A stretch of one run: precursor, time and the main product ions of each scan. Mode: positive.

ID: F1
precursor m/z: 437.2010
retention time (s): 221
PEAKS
91.0530: 290
104.0554: 396
120.0838: 232
157.0626: 1016
169.0592: 454
180.1879: 242
181.1867: 242
261.0083: 338
291.1981: 222
302.1614: 377
303.0999: 1035
303.1259: 416
360.8245: 242
366.3257: 242
385.2460: 958
396.8545: 261
434.2484: 261
437.1995: 10000
$$$$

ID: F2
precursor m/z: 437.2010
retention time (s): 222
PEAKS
86.1068: 548
106.0692: 548
108.0875: 715
126.0570: 882
149.0677: 691
149.1151: 787
152.1147: 548
158.0796: 572
165.0790: 715
169.0514: 858
229.1617: 548
232.1196: 572
268.0747: 572
269.1067: 548
303.1180: 6743
311.8116: 620
321.1325: 691
437.2032: 10000
$$$$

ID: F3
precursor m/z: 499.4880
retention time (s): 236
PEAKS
88.0476: 380
88.0788: 7217
144.0918: 991
146.0571: 448
147.0836: 448
184.1216: 502
185.0984: 434
194.1972: 475
200.0681: 502
211.1107: 339
212.2359: 651
219.1204: 339
230.2403: 380
242.2547: 10000
243.2620: 1493
253.1610: 611
330.9198: 393
385.9581: 353
$$$$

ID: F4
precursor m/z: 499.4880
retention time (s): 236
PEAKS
70.0694: 285
84.0845: 439
88.0796: 5771
89.0822: 356
109.0631: 724
122.0673: 333
139.0800: 511
230.2586: 297
242.2533: 10000
243.2607: 285
245.2611: 285
265.0301: 309
313.9584: 380
354.2196: 428
356.1213: 1033
407.8017: 285
425.8022: 594
474.3165: 309
$$$$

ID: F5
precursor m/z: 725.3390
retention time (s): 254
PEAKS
105.0646: 327
229.1600: 409
247.1526: 300
253.0948: 327
284.1793: 368
351.1859: 341
353.1741: 327
360.2054: 327
373.9477: 668
505.1378: 300
608.3103: 341
636.2863: 327
685.4408: 490
725.3359: 10000
$$$$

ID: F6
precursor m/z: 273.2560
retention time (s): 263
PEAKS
57.0699: 828
62.0601: 739
85.1029: 933
93.9664: 387
115.0862: 475
128.0687: 405
130.9185: 475
133.9111: 405
138.9730: 405
146.9730: 405
198.9259: 405
212.2453: 2236
213.2485: 828
230.2553: 10000
230.2912: 475
231.2536: 4082
235.1772: 405
255.2472: 1232
$$$$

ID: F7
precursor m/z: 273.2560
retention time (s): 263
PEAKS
57.0726: 354
62.0627: 288
71.0888: 1914
85.1034: 520
87.0588: 609
106.0414: 276
130.9187: 609
149.9397: 343
150.9227: 310
150.9801: 432
151.9596: 321
165.9277: 963
187.9067: 432
194.0498: 575
212.2426: 3584
213.2433: 995
230.2524: 10000
231.2558: 697
$$$$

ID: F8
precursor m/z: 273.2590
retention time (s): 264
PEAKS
71.0848: 267
85.1026: 999
87.0558: 1671
88.0470: 237
130.9011: 257
148.0900: 237
149.9303: 465
150.0790: 247
154.0889: 415
166.0349: 415
166.9360: 257
212.2419: 2830
213.2497: 841
215.9052: 435
230.2530: 10000
231.2620: 455
256.2556: 574
271.2362: 257
$$$$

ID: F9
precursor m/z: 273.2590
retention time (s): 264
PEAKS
77.0381: 291
85.1099: 240
91.0578: 230
121.0760: 371
131.9145: 230
132.9119: 240
132.9625: 301
176.1098: 281
191.8631: 812
198.9092: 291
198.9341: 240
212.2432: 2455
214.2595: 311
230.2523: 10000
231.2487: 1223
243.0963: 240
255.2612: 1012
267.9589: 260
$$$$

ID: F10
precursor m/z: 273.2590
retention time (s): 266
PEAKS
87.0585: 536
124.0502: 1097
129.0757: 805
133.9054: 585
147.9152: 1854
151.9120: 536
162.0749: 707
212.2420: 2024
212.2701: 951
213.2475: 1560
218.9234: 634
230.2531: 10000
231.2542: 659
246.1061: 561
256.1443: 683
256.2346: 634
$$$$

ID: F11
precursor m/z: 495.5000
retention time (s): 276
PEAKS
86.0991: 296
98.9888: 349
104.1130: 742
125.0054: 682
126.0893: 165
140.1122: 169
141.1082: 127
164.1484: 165
184.0783: 2200
212.2469: 176
236.2544: 281
238.2621: 150
266.2503: 307
284.2596: 479
284.2812: 269
285.2757: 172
455.1649: 311
495.4976: 10000
$$$$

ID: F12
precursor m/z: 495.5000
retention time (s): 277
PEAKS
86.1006: 526
91.0489: 164
104.1103: 1242
124.9987: 985
125.1290: 147
138.0948: 657
166.0650: 236
184.0777: 1124
212.2418: 514
217.1324: 198
224.2396: 190
236.2446: 320
249.1070: 156
266.2524: 1011
284.2548: 768
284.2726: 345
327.3001: 223
495.4960: 10000
$$$$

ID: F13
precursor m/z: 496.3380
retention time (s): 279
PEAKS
60.0827: 316
86.0998: 4126
98.9835: 1017
104.1104: 4729
105.1159: 361
112.0817: 279
125.0021: 3840
136.1163: 203
141.1167: 203
184.0777: 10000
185.0818: 226
212.2380: 429
214.9373: 286
266.2560: 677
284.2635: 557
446.1823: 264
452.2877: 211
$$$$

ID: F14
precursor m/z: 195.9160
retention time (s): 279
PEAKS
71.9331: 519
74.0994: 778
78.9878: 637
95.0546: 566
97.0526: 613
111.9616: 707
120.9367: 543
124.1117: 543
138.9550: 10000
139.9534: 543
140.0522: 1155
152.0515: 1816
156.9627: 1155
157.9626: 1273
167.0776: 707
$$$$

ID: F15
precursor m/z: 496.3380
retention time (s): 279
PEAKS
71.0721: 348
86.0997: 2148
98.9952: 261
104.1103: 4138
105.1166: 1035
109.0781: 387
109.1015: 356
117.1002: 276
125.0037: 2037
166.0657: 529
184.0779: 10000
185.0799: 735
190.0554: 900
212.2462: 916
221.2124: 261
224.1261: 995
313.2766: 292
410.4437: 269
$$$$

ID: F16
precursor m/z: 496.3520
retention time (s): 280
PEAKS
86.0968: 2732
87.1006: 347
98.9972: 284
104.1112: 4924
111.1207: 260
125.0041: 1658
127.0087: 237
166.0714: 410
181.0358: 276
184.0778: 10000
184.1965: 379
185.0857: 710
248.2456: 426
266.2478: 1511
284.2576: 395
294.1193: 268
327.3053: 379
425.0940: 253
$$$$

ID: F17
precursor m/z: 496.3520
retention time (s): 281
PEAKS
86.0983: 1866
104.1101: 5850
105.1117: 428
108.0745: 545
125.0056: 2047
137.0013: 321
140.1066: 616
166.0682: 1036
184.0774: 10000
185.0798: 988
212.2399: 1536
222.2317: 286
237.2544: 438
266.2508: 804
268.2594: 1517
288.0658: 428
349.2307: 295
419.7650: 438
$$$$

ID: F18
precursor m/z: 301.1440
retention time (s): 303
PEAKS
69.0703: 691
91.0562: 10000
92.0669: 461
105.0442: 1113
136.0819: 499
143.0796: 595
151.1641: 518
165.0755: 1478
166.0809: 480
173.0839: 422
198.9299: 979
200.9329: 442
200.9434: 634
218.9445: 691
230.1046: 557
244.1764: 518
286.1907: 595
$$$$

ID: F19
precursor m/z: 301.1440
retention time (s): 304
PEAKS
82.1057: 531
88.0797: 531
91.0567: 10000
92.0589: 628
105.0373: 1232
116.0338: 555
136.0844: 580
144.0465: 676
153.0641: 531
165.0746: 531
166.0771: 1063
180.9075: 531
185.8887: 1111
200.9323: 2150
229.1566: 604
233.1072: 749
244.1779: 604
245.8984: 1014
$$$$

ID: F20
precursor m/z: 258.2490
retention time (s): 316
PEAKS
71.0892: 1838
72.0464: 10000
72.0859: 333
73.0475: 608
81.0713: 434
85.1065: 709
86.0620: 680
118.9254: 1172
147.9989: 492
157.0182: 347
158.1008: 376
198.9377: 478
198.9500: 492
212.2409: 2837
214.2551: 434
230.2519: 5977
240.2339: 1809
241.2431: 680
$$$$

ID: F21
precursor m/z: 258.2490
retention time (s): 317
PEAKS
57.0682: 717
71.0858: 4224
72.0481: 10000
85.1045: 976
90.0589: 697
107.0821: 438
116.0464: 458
118.1264: 478
130.0623: 458
144.0812: 438
145.0850: 498
153.9067: 498
169.1073: 1274
180.9279: 498
212.2429: 5337
230.2564: 6333
231.2633: 578
240.2373: 1753
$$$$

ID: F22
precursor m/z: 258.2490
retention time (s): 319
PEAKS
121.0908: 657
163.0030: 438
180.9268: 458
182.9135: 1215
188.1212: 498
198.9327: 856
200.9263: 1614
208.8192: 438
212.2381: 1454
212.2576: 538
214.2431: 458
224.0555: 458
230.2499: 10000
231.2554: 518
235.1324: 438
240.2367: 4722
241.2285: 717
258.2524: 498
$$$$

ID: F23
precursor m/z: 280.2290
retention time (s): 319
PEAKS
95.0113: 3142
114.0960: 3286
116.0611: 6855
133.9111: 10000
142.0739: 4714
145.0869: 3572
169.9147: 3142
173.0479: 7856
173.0786: 3286
180.9192: 3428
180.9312: 5000
198.9226: 3857
202.0453: 9141
$$$$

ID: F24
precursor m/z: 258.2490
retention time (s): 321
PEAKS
71.0845: 1124
72.0480: 7339
73.0542: 493
107.0543: 434
132.0784: 513
156.9622: 927
164.9161: 454
171.0073: 493
198.9315: 572
200.9264: 1361
212.2459: 3945
213.2570: 493
230.2512: 10000
231.2484: 632
231.2562: 543
231.2681: 434
233.2742: 473
240.2345: 1342
$$$$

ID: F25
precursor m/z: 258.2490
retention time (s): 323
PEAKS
71.0895: 900
72.0466: 8579
72.0889: 1349
85.1034: 2595
86.0636: 900
88.0828: 969
91.0602: 1177
118.9226: 1661
128.9878: 1349
131.0878: 1418
146.0615: 865
188.0901: 1072
200.9242: 1349
212.2395: 5156
213.2379: 865
230.2525: 10000
231.2557: 934
240.2403: 8892
$$$$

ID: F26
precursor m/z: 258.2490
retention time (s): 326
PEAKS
65.0447: 739
71.0883: 1460
71.0955: 739
72.0483: 8574
73.0462: 607
85.1020: 1820
94.0332: 660
118.9241: 1267
146.0595: 1214
198.9324: 1187
202.0816: 634
212.2395: 2822
213.2426: 634
230.2535: 10000
231.2506: 739
232.2566: 1399
240.2350: 1909
242.0813: 1768
$$$$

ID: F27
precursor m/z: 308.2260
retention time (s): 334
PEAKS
109.0709: 236
192.8739: 287
207.8844: 267
208.8847: 349
209.8774: 10000
210.8842: 1571
225.8947: 457
227.8888: 2722
228.9022: 395
245.8909: 241
268.9203: 287
269.9029: 262
$$$$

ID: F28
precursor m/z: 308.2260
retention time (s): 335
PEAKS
80.0189: 315
165.0656: 240
207.8803: 820
209.8777: 10000
210.8799: 1278
211.8693: 456
219.9237: 234
227.8894: 2386
227.9349: 296
228.8837: 296
250.8439: 388
252.9024: 204
255.7758: 278
$$$$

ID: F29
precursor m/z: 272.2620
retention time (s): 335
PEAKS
86.0654: 203
87.0479: 1423
87.0639: 222
110.0728: 213
124.0855: 213
149.1131: 213
191.8724: 323
197.0890: 323
198.9440: 286
212.2402: 3420
213.2405: 443
213.2590: 240
214.2551: 222
230.2539: 10000
231.1351: 360
231.2550: 1301
245.1124: 360
255.1846: 370
$$$$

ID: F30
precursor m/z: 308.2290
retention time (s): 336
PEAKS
86.0643: 276
102.0586: 271
209.8776: 10000
210.8781: 2432
227.8849: 2700
228.8962: 531
245.9022: 557
250.9066: 837
251.9064: 301
258.8844: 209
$$$$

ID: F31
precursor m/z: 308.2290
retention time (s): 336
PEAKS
86.0639: 605
192.8700: 961
207.8806: 360
209.8767: 10000
209.9400: 307
210.8833: 3198
211.0176: 242
211.8728: 330
225.8950: 235
227.8899: 2230
228.8860: 761
245.8987: 419
247.9047: 301
250.9102: 458
252.9041: 660
268.9227: 222
290.1942: 249
$$$$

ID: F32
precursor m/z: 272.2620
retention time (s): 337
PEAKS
86.0581: 312
86.0662: 868
87.0472: 818
147.9082: 459
148.9169: 306
179.0961: 271
212.2419: 2710
213.2425: 477
230.2525: 10000
231.2561: 1466
255.2482: 218
$$$$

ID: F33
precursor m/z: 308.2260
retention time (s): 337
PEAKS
55.9952: 225
86.0636: 232
185.0710: 765
192.8761: 390
201.1453: 435
207.8819: 765
209.8784: 10000
210.8861: 2900
211.8736: 690
216.9543: 270
225.8938: 337
227.8895: 3333
228.8917: 255
229.8804: 285
245.8988: 727
248.9101: 585
250.9095: 465
268.9169: 330
$$$$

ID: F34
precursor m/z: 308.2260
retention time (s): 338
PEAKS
109.1036: 218
118.0879: 378
192.8693: 1083
207.8743: 665
209.8779: 10000
210.2270: 218
210.8803: 1875
211.8797: 617
225.8870: 309
227.8886: 4407
245.8250: 241
248.9175: 378
250.9041: 865
$$$$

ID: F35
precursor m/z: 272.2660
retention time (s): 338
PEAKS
62.0643: 314
71.0895: 307
87.0450: 1981
88.0487: 353
133.9046: 229
212.2438: 2498
213.2400: 334
230.2523: 10000
231.2559: 1268
254.2482: 1399
$$$$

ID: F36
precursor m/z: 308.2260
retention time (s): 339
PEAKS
207.8822: 327
209.8778: 10000
210.8803: 1959
211.8802: 1768
227.8876: 1993
228.8989: 276
246.9056: 287
250.7890: 237
250.9018: 315
268.9297: 203
$$$$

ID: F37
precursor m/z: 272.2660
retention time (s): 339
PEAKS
71.0876: 299
87.0354: 256
87.0462: 267
124.0882: 320
129.0698: 363
132.9114: 565
152.9007: 309
179.1331: 267
192.9184: 619
212.2446: 5815
213.2485: 1708
229.0828: 267
230.2506: 10000
231.2493: 747
231.2588: 329
231.2660: 775
232.2509: 278
254.2514: 737
$$$$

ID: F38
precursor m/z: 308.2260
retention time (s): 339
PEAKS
114.0544: 234
128.0654: 234
144.0577: 286
155.9904: 208
157.0722: 269
195.0916: 217
208.8660: 243
209.8792: 10000
210.0495: 894
210.1119: 226
210.8872: 1840
211.8734: 460
224.0650: 884
227.8890: 4302
228.8802: 434
245.9035: 208
250.9033: 850
269.9183: 425
$$$$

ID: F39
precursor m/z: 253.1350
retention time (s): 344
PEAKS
115.0559: 754
140.0502: 660
154.0717: 699
167.0611: 1498
168.0749: 4502
169.0809: 7710
192.0692: 787
193.0832: 853
195.0924: 667
200.9162: 1082
201.9088: 415
205.0820: 1716
206.0911: 10000
217.0822: 492
219.0910: 688
220.0959: 874
233.1074: 929
236.1328: 536
$$$$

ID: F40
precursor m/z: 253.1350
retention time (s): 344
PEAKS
142.0553: 817
151.9294: 440
154.0734: 1157
167.0693: 1672
168.0728: 10000
169.0811: 5103
181.0836: 717
195.0963: 3169
198.0863: 616
200.9106: 1257
205.0831: 1043
206.0888: 3884
207.0955: 1860
218.9254: 578
219.0998: 440
220.0972: 1407
233.1168: 1345
235.1187: 503
$$$$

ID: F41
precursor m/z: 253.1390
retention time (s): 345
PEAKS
116.0605: 495
167.0645: 2026
168.0687: 4780
169.0798: 7500
170.0812: 603
171.0795: 495
193.0800: 688
193.9362: 724
195.0983: 1641
197.0694: 651
205.0799: 2534
206.0883: 10000
207.0912: 2473
211.1089: 507
219.0963: 615
220.0994: 1086
220.1267: 495
235.1266: 1472
$$$$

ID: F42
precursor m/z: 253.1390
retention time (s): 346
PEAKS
105.0381: 464
110.0722: 464
138.9577: 995
140.0545: 481
162.0247: 647
167.0621: 1144
168.0721: 6602
169.0789: 7598
192.9995: 514
193.0753: 912
195.0973: 2571
205.0779: 1592
206.0870: 10000
207.0929: 779
211.0979: 895
219.0982: 995
251.1166: 448
253.1386: 812
$$$$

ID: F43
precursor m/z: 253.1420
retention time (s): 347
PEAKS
91.0608: 549
110.0767: 573
115.0584: 811
140.0514: 525
156.0768: 1384
167.0637: 549
167.9257: 525
168.0718: 8140
169.0810: 2983
169.0994: 549
170.0834: 1289
205.0897: 1479
206.0874: 10000
207.0925: 5464
218.9343: 645
220.1079: 1074
235.1265: 597
237.1298: 764
$$$$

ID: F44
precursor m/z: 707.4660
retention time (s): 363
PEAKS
184.0830: 232
216.1030: 373
262.1569: 182
279.1619: 182
419.2210: 406
446.2931: 207
463.2618: 191
501.7134: 265
507.2813: 191
561.4941: 182
600.8918: 298
608.4319: 323
613.6448: 207
654.6954: 199
678.3809: 182
694.1450: 182
707.4645: 10000
$$$$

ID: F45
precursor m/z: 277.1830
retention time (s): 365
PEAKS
91.0547: 1389
121.0312: 857
121.0397: 1158
132.9056: 1830
133.9136: 3567
149.9095: 6045
150.9199: 1158
159.0831: 4517
167.9209: 2639
175.1113: 1273
179.1084: 10000
179.1230: 2455
198.9298: 1343
200.8997: 764
201.0449: 1181
220.9257: 1135
223.0999: 764
235.1719: 4399
$$$$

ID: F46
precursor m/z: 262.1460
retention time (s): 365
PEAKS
81.0763: 567
128.0633: 507
130.0693: 531
131.0756: 483
133.9192: 664
146.0996: 894
160.0714: 447
173.0827: 567
187.1044: 2089
188.1061: 894
202.1234: 1594
203.1301: 1171
232.1041: 2197
233.1041: 580
246.1190: 10000
247.1224: 1318
248.1234: 543
262.1487: 3494
$$$$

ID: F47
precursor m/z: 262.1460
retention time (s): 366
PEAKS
128.0657: 720
130.0834: 612
131.0779: 1439
132.0624: 567
142.0909: 704
145.0695: 842
145.0876: 1301
146.0990: 1041
160.1155: 842
162.1092: 551
178.9188: 536
186.0956: 536
187.1036: 873
202.1239: 2159
203.1365: 2083
232.1041: 3201
246.1168: 10000
247.1219: 3523
$$$$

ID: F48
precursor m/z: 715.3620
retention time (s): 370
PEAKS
183.1511: 689
195.0763: 812
197.0941: 837
228.1302: 1378
273.0965: 1993
279.1218: 911
325.1294: 1205
395.2163: 3938
396.2133: 714
397.2143: 1279
483.2602: 6240
484.2775: 1846
487.7777: 935
525.3027: 714
541.2568: 886
554.0999: 1870
627.2948: 1157
715.3594: 10000
$$$$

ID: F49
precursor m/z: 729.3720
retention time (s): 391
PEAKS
167.0338: 693
184.1151: 622
238.1553: 622
255.0893: 3125
256.1031: 707
273.0983: 1486
322.9193: 2773
325.1280: 2220
326.1243: 637
415.3677: 665
473.9089: 1301
479.2739: 1132
497.2768: 10000
498.2738: 1543
508.3579: 806
641.3210: 622
715.6500: 1329
729.3779: 7778
$$$$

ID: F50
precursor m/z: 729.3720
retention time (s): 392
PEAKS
215.0897: 675
215.1490: 700
223.0727: 575
255.0940: 825
272.8875: 625
274.1276: 600
325.1287: 2676
339.1147: 575
365.1876: 600
409.2200: 1125
410.2143: 2075
497.2831: 10000
498.2784: 750
499.2375: 650
615.3449: 1700
641.3270: 1100
642.4432: 975
729.3798: 6577
$$$$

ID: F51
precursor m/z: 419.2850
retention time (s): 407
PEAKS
91.0520: 479
130.0643: 523
134.0963: 479
142.0554: 501
142.0700: 566
156.0786: 501
157.8562: 523
189.0777: 697
293.1553: 566
294.1503: 1111
295.0353: 501
312.9598: 501
334.1785: 479
348.8319: 479
374.3162: 588
419.2840: 10000
$$$$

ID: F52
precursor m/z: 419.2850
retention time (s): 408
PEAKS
107.0559: 620
143.0966: 819
200.2483: 546
235.0820: 1092
294.1357: 670
318.8427: 1489
374.2976: 2307
419.2850: 10000
$$$$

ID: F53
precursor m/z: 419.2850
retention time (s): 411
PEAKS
83.0915: 2191
91.0539: 2191
113.0607: 2381
142.0675: 10000
155.0723: 8475
157.0631: 2096
167.9422: 5049
184.0759: 4191
186.9534: 2191
248.0901: 2762
256.2715: 2477
257.1365: 3333
258.0324: 6667
260.2627: 4000
293.1424: 5951
293.1582: 2381
329.1666: 2096
374.3116: 2286
$$$$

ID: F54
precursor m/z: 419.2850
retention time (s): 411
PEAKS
91.0587: 8140
112.0512: 508
121.0133: 508
123.0819: 529
142.0675: 1057
143.0777: 550
171.0627: 1375
183.1509: 803
184.9526: 2452
202.1563: 486
264.1120: 571
293.1325: 613
323.6797: 698
333.1767: 1057
347.2009: 508
374.2897: 1078
376.3246: 1290
419.2823: 10000
$$$$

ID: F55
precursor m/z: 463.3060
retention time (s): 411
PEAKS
105.0691: 262
111.0475: 988
112.0531: 242
127.0433: 797
140.0847: 312
148.1260: 242
243.1240: 242
256.2704: 252
267.2068: 1290
314.8619: 302
337.1690: 484
347.8207: 544
348.8178: 756
366.8336: 333
373.2927: 323
377.2045: 726
378.2042: 292
463.3092: 10000
$$$$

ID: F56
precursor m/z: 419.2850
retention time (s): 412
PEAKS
67.0606: 663
68.0275: 507
86.0998: 481
91.0575: 8506
121.0198: 793
155.0747: 650
171.0667: 1002
180.0922: 429
184.9503: 1752
202.9690: 1252
207.1079: 429
219.1726: 403
258.0101: 403
293.1426: 1127
318.8724: 416
380.0462: 676
380.0769: 663
419.2834: 10000
$$$$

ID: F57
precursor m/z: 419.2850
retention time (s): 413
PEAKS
91.0574: 10000
92.0597: 455
121.0121: 365
146.1020: 222
171.0647: 259
184.9528: 534
194.1009: 481
202.9617: 354
256.0260: 238
293.1490: 285
293.2061: 280
333.1848: 301
352.8559: 280
380.0505: 328
419.2861: 4612
$$$$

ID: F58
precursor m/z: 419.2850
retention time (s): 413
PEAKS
91.0568: 10000
92.0590: 563
121.0159: 881
155.0681: 293
166.0828: 271
181.1036: 223
184.9546: 1202
186.9509: 457
202.9781: 289
256.0247: 446
333.1613: 493
419.2836: 3308
$$$$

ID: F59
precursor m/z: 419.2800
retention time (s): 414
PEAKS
91.0572: 10000
92.0622: 484
121.0120: 536
171.0688: 234
181.1011: 331
184.9512: 1041
202.9684: 211
256.0253: 347
258.0204: 224
287.9830: 369
293.1420: 610
380.0678: 232
419.2821: 4873
$$$$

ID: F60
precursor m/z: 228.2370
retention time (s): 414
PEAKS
67.0562: 381
72.0463: 836
81.0749: 762
85.1063: 484
95.0871: 762
97.1035: 454
100.0763: 1598
102.0940: 733
103.0578: 469
107.0921: 440
116.1093: 1364
130.1238: 1495
136.0628: 381
144.1500: 367
144.9353: 410
146.9860: 1027
223.8562: 1495
228.2363: 10000
$$$$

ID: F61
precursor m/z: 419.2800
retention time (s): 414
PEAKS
91.0573: 10000
92.0607: 482
121.0046: 441
155.0720: 222
171.0676: 238
184.9525: 1401
256.0258: 820
293.1407: 737
419.2844: 5093
$$$$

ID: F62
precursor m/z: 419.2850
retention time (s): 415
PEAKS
91.0575: 10000
92.0590: 583
112.0572: 349
121.0162: 464
167.0859: 269
171.0662: 572
184.9511: 1439
186.9517: 202
193.0915: 205
256.0270: 253
277.0220: 468
293.1419: 447
333.1723: 540
382.0581: 255
419.2836: 7344
$$$$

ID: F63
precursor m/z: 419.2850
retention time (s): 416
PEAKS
91.0570: 8203
92.0622: 393
112.0542: 207
121.0145: 587
142.0622: 181
171.0662: 215
184.9538: 702
192.0790: 175
193.0978: 271
202.9648: 274
203.9662: 181
256.0319: 589
293.1394: 761
333.1671: 276
333.1873: 239
380.0584: 351
419.2841: 10000
$$$$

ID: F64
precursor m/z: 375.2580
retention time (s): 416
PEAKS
79.0561: 554
98.0377: 531
131.0427: 646
133.9048: 554
153.1386: 739
212.2350: 1155
244.1175: 601
250.1190: 1362
260.1391: 577
268.0688: 554
289.1372: 1132
375.2581: 10000
$$$$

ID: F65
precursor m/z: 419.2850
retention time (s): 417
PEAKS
91.0574: 2300
98.0312: 173
111.0438: 101
112.0508: 124
131.0395: 98
142.0647: 314
155.0700: 140
171.0671: 171
184.9522: 204
211.9573: 140
256.0201: 185
293.1419: 919
294.1541: 131
314.8537: 127
319.2654: 152
333.1830: 238
334.1779: 189
419.2830: 10000
$$$$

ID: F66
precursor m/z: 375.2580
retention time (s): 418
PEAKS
148.9186: 500
149.0288: 246
155.0692: 262
176.0650: 361
185.1009: 181
186.1003: 238
195.0434: 303
197.0987: 197
200.1137: 189
217.9775: 336
233.1068: 205
248.0928: 230
249.1141: 1129
260.1015: 205
274.1224: 468
301.0687: 361
375.2552: 10000
$$$$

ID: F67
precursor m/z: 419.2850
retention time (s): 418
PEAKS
82.0439: 58
84.0203: 52
91.0583: 1384
111.0440: 88
112.0538: 170
122.0177: 59
127.0406: 84
142.0573: 85
155.0688: 115
171.0717: 92
187.0828: 104
200.1251: 88
202.9576: 69
209.9622: 72
293.1472: 486
333.1626: 166
333.1814: 180
419.2812: 10000
$$$$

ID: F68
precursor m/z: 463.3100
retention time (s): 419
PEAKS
79.0565: 338
111.0501: 506
142.0711: 562
145.1037: 492
156.0877: 394
157.0814: 436
169.1112: 605
174.9874: 366
178.1662: 309
185.1128: 352
215.0987: 984
216.0966: 464
249.2347: 309
304.1186: 745
337.1750: 309
374.3477: 338
463.3100: 10000
$$$$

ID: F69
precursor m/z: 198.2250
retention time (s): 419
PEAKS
60.9777: 407
72.9355: 1426
78.9884: 1351
79.9888: 407
82.0519: 500
107.0911: 444
138.9532: 10000
140.9480: 407
154.0637: 463
156.9651: 944
$$$$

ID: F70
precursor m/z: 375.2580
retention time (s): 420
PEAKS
86.1002: 125
98.0346: 276
111.0466: 141
121.0318: 125
127.0342: 141
139.1347: 401
146.0952: 157
147.0478: 157
249.1134: 1941
250.2612: 163
274.1431: 190
275.0127: 135
276.2390: 152
280.8341: 135
303.1666: 184
318.1878: 190
334.1646: 157
375.2574: 10000
$$$$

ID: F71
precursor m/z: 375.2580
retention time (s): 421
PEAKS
68.0269: 114
83.0113: 93
93.0383: 105
97.0758: 101
111.0444: 122
157.0737: 97
158.0651: 131
159.1192: 114
171.0809: 122
249.1168: 1277
254.1132: 93
274.7255: 97
275.1242: 110
289.1318: 392
291.1456: 114
334.8960: 97
340.8621: 101
375.2563: 10000
$$$$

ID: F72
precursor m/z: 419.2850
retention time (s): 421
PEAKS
91.0571: 793
112.0565: 253
115.0494: 346
171.0619: 135
182.1535: 164
184.9527: 329
200.1073: 135
202.9693: 159
212.0820: 135
232.2472: 223
263.1250: 164
277.8566: 223
293.1358: 1063
294.1540: 147
341.2051: 135
375.3145: 376
376.3472: 141
419.2836: 10000
$$$$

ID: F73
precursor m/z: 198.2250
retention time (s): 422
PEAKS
89.9461: 745
120.9477: 1377
121.9437: 700
130.0696: 542
138.9547: 10000
139.9582: 1151
140.9452: 497
154.0807: 632
156.9726: 745
182.1053: 587
$$$$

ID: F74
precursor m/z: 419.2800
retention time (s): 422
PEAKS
107.0890: 306
112.0565: 475
120.0861: 264
130.0658: 285
136.9838: 285
147.0431: 316
155.0845: 1393
172.0708: 285
184.0753: 285
184.9474: 548
187.0761: 401
288.2004: 749
294.1592: 359
333.1709: 274
344.1401: 253
374.2861: 264
375.3079: 274
419.2825: 10000
$$$$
